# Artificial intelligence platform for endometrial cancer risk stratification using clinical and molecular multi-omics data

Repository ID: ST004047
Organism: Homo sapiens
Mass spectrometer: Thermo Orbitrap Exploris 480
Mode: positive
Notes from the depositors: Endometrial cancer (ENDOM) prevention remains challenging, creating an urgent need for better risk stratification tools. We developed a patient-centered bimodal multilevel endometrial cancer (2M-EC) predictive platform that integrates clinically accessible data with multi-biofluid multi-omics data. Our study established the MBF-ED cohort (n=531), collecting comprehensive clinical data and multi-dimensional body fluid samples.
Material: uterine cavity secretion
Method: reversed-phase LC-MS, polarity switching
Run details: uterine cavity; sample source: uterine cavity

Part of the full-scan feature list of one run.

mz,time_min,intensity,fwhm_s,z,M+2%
268.189,6.15,1.2e6,29,-,-
74.060,6.16,9.7e6,8,-,-
556.232,6.16,1.9e6,3,-,-
135.084,6.16,1.9e6,30,-,-
80.050,6.17,1.6e6,111,-,-
578.213,6.17,8.2e5,3,-,-
204.102,6.17,7.2e5,7,-,-
136.062,6.17,7.0e5,91,-,-
84.044,6.17,5.5e5,56,-,-
178.086,6.19,1.3e6,3,-,-
239.149,6.19,6.8e5,7,-,-
165.051,6.19,6.6e5,17,-,-
1017.524,6.19,6.2e5,4,-,-
665.245,6.20,1.9e6,5,1,-
687.227,6.20,8.7e5,13,-,-
647.235,6.20,8.3e5,14,-,-
157.975,6.20,5.7e5,32,-,-
97.991,6.20,5.5e5,7,-,-
315.134,6.21,7.9e6,6,1,-
236.162,6.21,6.9e6,4,1,-
214.180,6.21,5.1e6,4,-,-
297.124,6.21,1.4e6,5,-,-
337.116,6.21,1.1e6,5,-,-
215.164,6.21,7.4e5,4,-,-
287.139,6.21,7.1e5,6,-,-
175.985,6.21,7.0e5,33,-,-
359.098,6.21,6.4e5,3,-,-
255.113,6.21,6.4e5,5,-,-
161.132,6.21,6.4e5,3,-,-
200.059,6.21,5.9e5,13,-,-
208.097,6.21,5.4e5,4,-,-
197.154,6.22,9.2e5,3,-,-
179.143,6.22,7.4e5,3,-,-
154.120,6.23,8.2e5,99,-,-
217.105,6.23,7.5e5,41,-,-
645.166,6.23,7.4e5,8,1,-
262.982,6.23,5.1e5,13,-,-
186.995,6.24,7.3e5,66,-,-
328.248,6.26,1.2e6,3,-,-
329.149,6.26,8.9e5,5,-,-
679.261,6.27,5.8e5,11,-,-
308.220,6.29,5.8e5,3,-,-
299.139,6.30,2.3e6,5,1,-
74.060,6.31,1.0e7,8,-,-
445.186,6.31,5.9e5,3,-,-
467.168,6.32,5.0e5,4,-,-
296.256,6.33,3.5e6,3,-,-
318.300,6.33,2.7e6,4,1,-
195.039,6.34,1.2e6,3,-,-
256.264,6.34,9.9e5,5,-,-
777.694,6.34,8.8e5,3,-,-
268.999,6.34,7.7e5,41,-,-
228.269,6.34,7.7e5,4,-,-
861.637,6.34,6.5e5,16,-,-
843.378,6.34,6.3e5,4,-,-
180.175,6.35,8.7e6,4,1,-
288.155,6.35,6.8e6,4,1,-
163.148,6.35,2.8e6,4,-,-
181.159,6.35,2.8e6,4,-,-
286.238,6.35,2.3e6,3,-,-
245.175,6.35,1.3e6,3,-,-
173.132,6.35,1.1e6,4,-,-
209.154,6.35,1.0e6,3,-,-
227.164,6.35,9.9e5,3,-,-
124.112,6.35,7.9e5,3,-,-
282.147,6.35,7.8e5,3,-,-
121.101,6.35,6.7e5,5,-,-
232.137,6.35,5.8e5,7,-,-
393.225,6.35,5.6e5,6,-,-
335.221,6.35,5.5e5,4,-,-
114.091,6.35,5.4e5,21,-,-
95.086,6.36,3.5e6,4,-,-
208.170,6.36,2.2e6,3,-,-
388.226,6.36,2.1e6,5,1,-
238.180,6.36,1.6e6,3,-,-
109.101,6.36,1.5e6,5,-,-
268.228,6.36,1.3e6,4,-,-
298.238,6.36,1.2e6,3,-,-
107.086,6.36,6.6e5,5,-,-
191.143,6.36,6.0e5,4,-,-
410.208,6.36,5.8e5,5,-,-
123.117,6.36,5.6e5,5,-,-
256.191,6.37,4.9e6,4,1,-
301.201,6.37,4.1e6,3,1,-
341.193,6.37,3.7e6,4,1,-
175.148,6.37,3.0e6,5,-,-
193.159,6.37,2.8e6,5,-,-
211.169,6.37,2.7e6,5,-,-
257.175,6.37,2.0e6,3,-,-
229.180,6.37,1.9e6,4,-,-
293.163,6.37,1.3e6,3,-,-
271.227,6.37,7.7e5,3,-,-
210.185,6.38,5.8e5,3,-,-
225.196,6.40,1.1e6,5,-,-
247.178,6.40,1.0e6,3,-,-
547.219,6.40,6.7e5,10,-,-
285.290,6.40,5.0e5,3,-,-
243.207,6.41,1.4e6,4,-,-
359.236,6.42,6.1e5,7,-,-
299.139,6.43,1.9e6,5,1,-
524.204,6.43,6.9e5,4,-,-
399.139,6.44,3.8e6,4,1,-
377.157,6.44,8.8e5,3,-,-
615.179,6.45,3.2e6,5,1,16
681.276,6.45,1.5e6,5,1,-
703.258,6.45,7.1e5,6,-,-
649.251,6.46,1.2e6,13,1,-
149.023,6.46,1.1e6,4,-,-
340.248,6.46,6.8e5,6,-,-
114.066,6.46,5.3e5,42,-,-
200.237,6.47,1.2e6,3,-,-
865.136,6.47,5.7e5,3,3,-
310.272,6.48,1.5e6,4,-,-
265.189,6.48,1.0e6,4,-,-
186.222,6.48,7.4e5,3,-,-
124.024,6.48,5.2e5,17,-,-
102.091,6.49,7.4e6,28,-,-
608.132,6.49,1.3e6,4,1,50
297.167,6.51,6.1e6,4,1,-
90.091,6.51,2.6e6,52,-,-
360.274,6.51,1.3e6,7,1,-
319.149,6.51,1.1e6,3,-,-
375.213,6.51,1.1e6,5,-,-
317.211,6.51,7.1e5,10,-,-
377.230,6.52,2.7e6,3,1,-
301.216,6.52,2.0e6,3,-,-
319.227,6.52,1.9e6,3,-,-
140.105,6.52,1.1e6,109,-,-
600.468,6.52,7.2e5,6,-,-
672.526,6.52,6.6e5,5,-,-
644.494,6.52,6.2e5,29,-,-
496.339,6.52,5.9e5,19,-,-
584.473,6.52,5.9e5,12,-,-
716.552,6.52,5.8e5,8,-,-
628.499,6.52,5.8e5,23,-,-
399.212,6.52,5.5e5,3,-,-
277.216,6.53,7.0e5,5,-,-
244.264,6.54,6.4e6,4,1,-
353.230,6.54,2.5e6,4,-,-
272.259,6.54,1.8e6,4,-,-
295.227,6.54,6.5e5,3,-,-
214.253,6.54,6.4e5,13,-,-
254.248,6.55,1.1e6,3,-,-
384.274,6.56,7.5e5,6,-,-
211.169,6.57,9.7e6,4,1,-
175.148,6.57,9.1e6,4,1,-
95.086,6.57,5.2e6,4,-,-
229.180,6.57,4.3e6,4,1,-
109.101,6.57,2.9e6,4,-,-
271.227,6.57,2.6e6,3,-,-
266.152,6.57,1.4e6,5,-,-
165.164,6.57,9.9e5,3,-,-
133.101,6.57,9.0e5,5,-,-
123.117,6.57,8.6e5,4,-,-
119.085,6.57,8.1e5,5,-,-
97.101,6.57,7.5e5,3,-,-
93.070,6.57,6.1e5,3,-,-
210.185,6.57,5.7e5,4,-,-
147.117,6.57,5.7e5,3,-,-
79.054,6.57,5.0e5,3,-,-
81.070,6.58,2.9e6,5,-,-
83.086,6.58,1.2e6,8,-,-
91.054,6.58,9.5e5,5,-,-
183.174,6.58,6.7e5,3,-,-
151.148,6.58,6.5e5,4,-,-
647.235,6.58,5.2e5,11,-,-
107.086,6.58,5.0e5,3,-,-
271.188,6.59,1.8e6,4,-,-
414.300,6.59,1.2e6,5,1,-
303.218,6.59,9.7e5,3,-,-
285.071,6.61,6.2e6,4,1,-
223.097,6.61,4.1e6,4,1,-
307.053,6.61,3.1e6,4,1,-
263.089,6.61,2.6e6,4,-,-
392.030,6.61,9.2e5,5,-,-
283.154,6.61,8.8e5,4,-,-
332.315,6.61,7.2e5,3,-,-
86.096,6.62,8.2e6,3,-,-
589.229,6.62,1.8e6,5,1,-
416.258,6.62,1.4e6,3,1,-
611.211,6.62,5.8e5,4,-,-
342.264,6.63,3.4e6,4,1,-
310.272,6.63,1.9e6,5,-,-
615.245,6.63,9.1e5,10,1,-
270.279,6.63,7.8e5,5,-,-
275.123,6.63,6.7e5,3,-,-
843.875,6.63,6.3e5,3,-,-
297.105,6.63,5.5e5,3,-,-
335.221,6.63,5.4e5,13,-,-
255.159,6.64,2.2e6,3,-,-
277.141,6.64,7.4e5,3,-,-
195.138,6.64,6.1e5,3,-,-
732.547,6.64,5.0e5,13,-,-
649.250,6.65,1.6e6,5,1,-
225.149,6.65,8.9e5,4,-,-
478.197,6.67,1.2e6,10,1,-
240.196,6.67,7.3e5,3,-,-
280.188,6.67,6.7e5,3,-,-
269.222,6.67,5.3e5,3,-,-
333.152,6.68,6.4e5,4,-,-
